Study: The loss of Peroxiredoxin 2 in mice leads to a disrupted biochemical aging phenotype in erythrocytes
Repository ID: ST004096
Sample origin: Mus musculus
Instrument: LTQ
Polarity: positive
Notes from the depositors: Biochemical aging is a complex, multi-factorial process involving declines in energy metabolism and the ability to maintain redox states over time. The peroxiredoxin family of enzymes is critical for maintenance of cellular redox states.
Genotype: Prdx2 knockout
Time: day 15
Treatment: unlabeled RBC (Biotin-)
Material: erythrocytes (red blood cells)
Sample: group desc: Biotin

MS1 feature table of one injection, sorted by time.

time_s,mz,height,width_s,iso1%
313,771.5,2.4e4,4,-
313,603.3,2.3e4,3,-
313,677.6,2.3e4,3,-
313,869.6,1.6e4,4,-
313,320.2,7.8e4,3,-
313,808.4,6.3e4,3,-
313,319.4,6.2e4,2,-
313,834.1,5.1e4,2,-
313,235.2,4.7e4,5,-
313,281.2,4.1e4,3,-
313,406.2,3.6e4,4,-
313,461.3,3.3e4,3,-
313,800.4,3.2e4,4,-
313,718.6,2.2e4,2,-
313,860.7,1.9e4,1,-
313,567.3,1.8e4,5,-
313,226.5,1.7e4,2,-
313,530.4,1.5e4,3,-
313,716.6,1.3e4,3,-
313,413.3,9.0e4,4,-
313,433.3,9.0e4,2,-
313,834.9,8.8e4,3,-
313,431.3,8.7e4,2,-
313,427.3,7.9e4,2,-
313,409.0,7.1e4,4,-
313,839.6,5.5e4,4,-
313,821.6,5.5e4,5,-
313,792.5,5.3e4,18,-
313,428.2,5.3e4,2,-
313,407.4,5.0e4,13,-
313,802.8,5.0e4,1,-
313,415.3,4.6e4,3,-
313,823.5,4.4e4,2,-
313,267.2,3.9e4,8,-
313,822.3,3.7e4,5,-
313,104.2,3.6e4,8,-
313,374.2,3.5e4,2,-
313,801.5,3.2e4,2,-
313,818.8,3.2e4,2,-
313,772.5,3.2e4,3,-
313,282.2,3.2e4,5,-
313,429.3,3.1e4,3,-
313,782.4,3.1e4,2,-
313,473.3,2.4e4,12,-
313,561.4,2.3e4,7,-
313,742.2,2.2e4,3,-
313,730.3,2.1e4,6,-
313,500.2,1.9e4,4,-
313,501.2,1.8e4,4,-
313,622.5,1.7e4,9,-
313,710.9,1.2e4,3,-
314,660.3,7.7e4,2,-
314,804.3,7.0e4,3,-
314,195.2,5.4e4,6,-
314,447.3,5.1e4,2,-
314,850.7,4.6e4,2,-
314,453.3,3.5e4,2,-
314,714.4,3.3e4,2,-
314,350.3,2.9e4,8,-
314,568.3,2.9e4,2,-
314,691.5,2.8e4,3,-
314,155.1,2.1e4,19,-
314,608.6,1.9e4,3,-
314,613.7,1.6e4,5,-
314,628.3,1.5e4,3,-
314,582.2,1.3e4,5,-
314,358.2,6.8e4,2,-
314,242.2,4.6e4,3,-
314,239.2,3.8e4,3,-
314,159.2,3.2e4,5,-
314,713.7,2.6e4,3,-
314,253.3,2.5e4,11,-
314,263.3,2.5e4,6,-
315,259.3,8.0e4,4,-
315,258.2,7.0e4,2,-
315,265.2,5.4e4,3,-
315,363.2,5.0e4,2,-
315,786.5,4.2e4,3,-
315,364.2,3.4e4,3,-
315,783.7,3.1e4,5,-
315,190.2,1.9e4,10,-
315,736.5,1.3e4,5,-
315,435.9,9.1e4,2,-
315,366.4,7.7e4,4,-
315,365.3,6.1e4,2,-
315,590.0,5.2e4,2,-
315,213.2,5.2e4,7,-
315,438.0,4.8e4,4,-
315,796.5,4.7e4,2,-
315,124.1,3.3e4,9,-
315,183.2,3.0e4,12,-
315,773.5,2.9e4,5,-
315,220.2,2.8e4,4,-
315,266.3,2.3e4,6,-
315,545.6,1.9e4,4,-
315,584.2,1.8e4,3,-
315,878.5,1.8e4,4,-
315,875.2,1.5e4,4,-
315,806.2,8.9e4,3,-
315,372.3,3.8e4,3,-
315,284.2,3.6e4,8,-
315,333.4,3.2e4,2,-
315,342.3,2.3e4,3,-
315,491.4,2.1e4,5,-
315,517.9,2.0e4,4,-
316,438.6,7.6e4,2,-
316,572.3,6.1e4,2,42
316,674.4,4.8e4,4,-
316,803.2,3.2e4,6,-
316,610.1,3.0e4,4,-
316,510.4,2.7e4,4,-
316,820.7,2.6e4,9,-
316,525.3,2.5e4,5,-
316,685.3,2.4e4,4,-
316,708.9,2.1e4,4,-
316,468.3,2.0e4,4,-
316,696.6,1.9e4,3,-
316,596.4,1.8e4,4,-
316,867.0,7.3e4,2,54
316,446.3,5.4e4,5,-
316,255.2,4.3e4,5,-
316,481.2,3.8e4,6,-
316,860.5,3.5e4,2,-
316,737.6,2.5e4,2,-
316,642.1,2.3e4,2,-
316,219.1,2.3e4,7,-
316,641.2,2.3e4,2,-
316,496.2,2.3e4,5,-
316,843.8,1.6e4,2,-
316,566.2,1.5e4,9,-
316,116.2,1.4e4,5,-
317,482.0,8.9e4,5,31
317,751.3,8.5e4,3,-
317,344.2,7.7e4,3,-
317,314.1,7.6e4,2,-
317,321.3,4.9e4,2,-
317,729.1,4.3e4,2,-
317,646.7,4.0e4,5,-
317,753.1,4.0e4,6,-
317,114.2,3.3e4,21,-
317,225.2,3.2e4,14,-
317,767.1,3.1e4,6,-
317,764.1,3.1e4,5,-
317,519.9,2.9e4,5,-
317,462.3,2.6e4,4,-
317,790.9,2.5e4,3,-
317,499.0,2.5e4,2,-
317,670.7,2.5e4,4,69
317,465.5,2.3e4,5,-
317,556.4,1.9e4,5,-
317,683.2,1.9e4,7,-
317,658.6,1.8e4,4,-
317,412.1,8.6e4,7,-
317,746.5,6.3e4,4,-
317,839.1,6.0e4,6,-
317,832.3,5.9e4,5,-
317,756.8,5.8e4,2,55
317,289.3,5.0e4,4,-
317,327.3,4.1e4,4,-
317,748.4,4.0e4,4,-
317,793.4,3.4e4,11,-
317,491.9,2.9e4,3,-
317,254.2,2.0e4,8,-
317,878.0,1.8e4,6,-
317,609.0,1.3e4,3,-
318,711.2,4.6e4,2,46
318,688.4,3.5e4,4,-
318,666.9,3.3e4,5,-
318,874.3,2.9e4,5,-
318,579.3,2.8e4,3,-
318,228.1,2.7e4,6,-
318,585.9,2.0e4,4,-
318,295.3,8.7e4,3,-
318,439.1,7.2e4,4,-
318,296.2,4.3e4,14,-
318,717.6,4.3e4,3,-
318,798.6,3.6e4,6,69
318,578.4,3.1e4,7,-
318,734.5,3.1e4,4,-
318,333.2,3.1e4,9,-
318,722.2,3.0e4,4,-
318,740.8,2.7e4,6,-
318,148.1,1.3e4,6,-
318,729.8,9.0e4,3,-
318,723.0,7.0e4,2,74
318,413.2,5.6e4,9,-
318,227.2,5.0e4,8,-
318,703.4,4.5e4,11,-
318,866.2,4.4e4,2,-
318,802.3,4.3e4,6,-
318,719.4,3.8e4,3,-
318,294.1,3.6e4,4,-
318,795.6,3.6e4,4,-
318,209.2,3.3e4,22,-
318,532.3,3.0e4,5,-
318,228.4,3.0e4,3,-
318,712.6,3.0e4,4,-
318,782.6,2.7e4,4,-
318,699.4,2.4e4,4,-
318,457.3,2.4e4,5,-
318,573.6,2.3e4,2,-
318,553.4,2.2e4,3,-
318,777.3,1.9e4,5,-
319,422.4,8.9e4,5,-
319,434.1,8.4e4,4,-
319,312.4,7.9e4,2,-
319,305.3,7.5e4,2,-
319,165.0,7.5e4,13,-
319,829.1,7.4e4,6,-
319,830.2,6.8e4,6,75
319,387.3,6.7e4,8,-
319,837.0,5.5e4,4,-
319,315.2,4.9e4,15,-
319,733.1,4.7e4,2,-
319,865.1,4.4e4,5,-
319,826.1,4.1e4,2,-
319,373.3,4.0e4,8,-
319,807.9,3.4e4,2,-
319,552.3,3.2e4,4,-
319,851.1,3.2e4,3,-
319,430.2,2.9e4,3,-
319,695.3,2.8e4,3,-
319,700.8,2.6e4,2,-
319,741.2,2.4e4,4,-
319,131.2,2.4e4,12,-
319,623.7,2.2e4,4,-
319,842.5,1.9e4,2,-
319,534.4,1.9e4,5,-
319,886.5,1.8e4,3,-
319,710.4,1.7e4,4,-
319,200.2,8.5e4,3,-
319,256.4,7.6e4,2,-
319,830.7,6.4e4,5,-
319,732.1,6.1e4,1,-
319,630.5,4.2e4,2,-
319,212.2,2.5e4,13,-
319,875.4,2.1e4,4,-
319,560.3,1.6e4,5,-
319,666.1,1.6e4,3,-
319,574.3,7.8e4,2,55
319,244.2,4.9e4,9,-
319,772.4,4.0e4,2,-
319,370.3,2.9e4,6,-
319,730.6,2.8e4,3,73
319,218.2,2.7e4,15,-
319,705.6,2.6e4,9,-
319,880.4,2.1e4,6,-
319,899.7,2.0e4,6,-
319,803.8,1.9e4,6,-
319,779.3,1.8e4,5,-
319,614.5,1.8e4,5,-
319,647.7,1.4e4,3,-
320,836.0,8.1e4,7,-
320,702.3,6.0e4,3,-
320,378.2,4.8e4,4,-
320,464.1,3.4e4,4,-
320,691.4,2.7e4,2,-
320,901.4,1.8e4,4,-
320,904.5,1.5e4,3,-
320,639.6,1.4e4,5,-
320,412.6,7.3e4,2,-
320,286.1,5.5e4,3,-
320,390.4,5.3e4,16,-
320,269.2,4.7e4,9,-
320,372.2,4.6e4,6,-
320,818.3,4.0e4,4,-
320,673.1,3.6e4,9,-
320,523.0,2.6e4,2,-
320,250.2,2.5e4,10,-
320,659.4,2.1e4,6,-
320,693.3,1.9e4,4,-
320,737.3,1.8e4,2,-
321,406.4,7.0e4,3,-
321,826.6,5.2e4,6,-
321,511.4,4.0e4,5,-
321,822.3,3.9e4,3,-
321,777.8,3.2e4,6,-
321,523.4,3.1e4,2,-
321,665.6,2.4e4,5,-
321,684.2,2.4e4,4,-
321,876.3,2.3e4,6,-
321,739.4,2.1e4,2,-
321,499.2,1.6e4,2,-
321,145.2,1.5e4,2,-
321,750.3,6.8e4,9,-
321,756.5,6.2e4,3,61
321,758.6,4.8e4,19,-
321,506.2,4.2e4,4,-
321,374.2,3.8e4,8,-
321,241.2,3.7e4,11,-
321,786.5,3.1e4,5,-
321,670.4,2.8e4,4,-
321,741.8,2.4e4,2,-
321,848.5,2.3e4,2,-
321,849.2,2.3e4,4,-
321,153.2,2.2e4,9,-
321,508.4,2.1e4,6,-
321,587.4,2.1e4,5,-
321,549.3,1.9e4,5,-
321,238.2,1.9e4,9,-
321,233.3,1.6e4,5,-
321,605.6,1.5e4,3,-
321,748.7,1.4e4,3,-
321,425.3,5.0e4,2,-
321,461.4,4.7e4,3,-
321,393.3,4.3e4,12,-
321,716.2,3.7e4,2,-
321,224.1,3.7e4,5,-
321,823.6,3.3e4,4,-
321,705.0,3.2e4,2,-
321,852.5,3.0e4,5,-
321,755.6,2.9e4,2,-
321,780.5,2.8e4,8,-
321,651.3,2.6e4,4,-
321,499.5,2.5e4,3,-
321,513.5,2.1e4,3,-
321,178.2,1.9e4,5,-
322,437.9,9.0e4,3,-
322,300.1,8.4e4,5,-
322,733.9,4.5e4,2,-
322,416.2,4.2e4,6,-
322,646.2,4.0e4,2,-
322,758.4,3.8e4,5,-
322,767.7,2.9e4,4,-
322,160.4,2.8e4,4,-
322,679.6,2.2e4,4,-
322,342.2,1.8e4,3,-
322,618.0,1.7e4,4,-
322,221.2,1.5e4,6,-
322,271.2,7.8e4,2,-
322,385.3,7.4e4,3,-
322,379.3,6.6e4,3,-
322,501.3,3.5e4,3,-
322,787.9,3.4e4,5,-
322,680.6,3.3e4,3,-
322,658.2,2.5e4,8,-
322,237.2,2.0e4,7,-
322,912.8,1.7e4,2,-
323,287.1,7.6e4,2,-
323,307.2,7.6e4,3,-
323,303.3,6.4e4,3,-
323,309.2,6.4e4,2,-
323,500.2,5.9e4,3,-
323,781.8,3.3e4,3,-
323,669.2,3.1e4,3,-
323,143.2,1.3e4,5,-
323,458.2,6.1e4,3,-
323,519.5,4.6e4,3,-
323,765.5,4.1e4,5,-
323,576.3,3.8e4,2,-
323,788.7,2.9e4,7,-
323,581.6,2.3e4,7,-
323,226.4,2.1e4,7,-
323,340.1,1.8e4,2,-
323,222.3,1.5e4,3,-
323,612.7,1.3e4,2,-
323,162.1,1.2e4,7,-
323,814.5,7.0e4,3,-
323,168.1,4.5e4,15,-
323,704.5,3.7e4,3,-
323,223.1,3.7e4,21,-
323,312.3,3.2e4,3,-
323,537.4,3.0e4,2,-
323,709.2,1.8e4,5,-
324,215.3,5.0e4,2,-
324,491.6,3.9e4,4,-
324,264.2,3.4e4,7,-
324,762.2,3.4e4,9,-
324,844.5,3.2e4,3,-
324,717.8,2.8e4,2,-
324,802.7,2.7e4,7,-
324,753.5,2.4e4,2,-
324,730.0,1.8e4,3,-
324,670.9,1.7e4,3,-
324,818.6,1.6e4,2,-
324,590.8,1.2e4,4,-
324,357.3,8.6e4,2,-
324,764.5,8.1e4,5,-
324,348.1,7.9e4,2,-
324,824.5,5.4e4,4,-
324,408.2,4.8e4,3,-
324,469.4,4.4e4,4,-
324,494.3,4.0e4,5,-
324,744.5,3.7e4,5,-
324,349.2,3.7e4,8,-
324,236.2,2.7e4,3,-
324,452.1,2.7e4,3,-
324,189.2,2.5e4,14,-
324,190.2,1.8e4,3,-
324,695.7,1.7e4,3,-
325,827.6,6.1e4,4,81
325,805.0,5.6e4,3,-
325,409.3,5.4e4,4,-
325,268.2,4.6e4,5,-
325,493.4,4.1e4,4,-
325,533.6,3.9e4,2,-
325,793.8,3.4e4,4,-
325,468.3,3.4e4,5,-
325,616.5,2.8e4,4,-
325,819.3,2.7e4,6,-
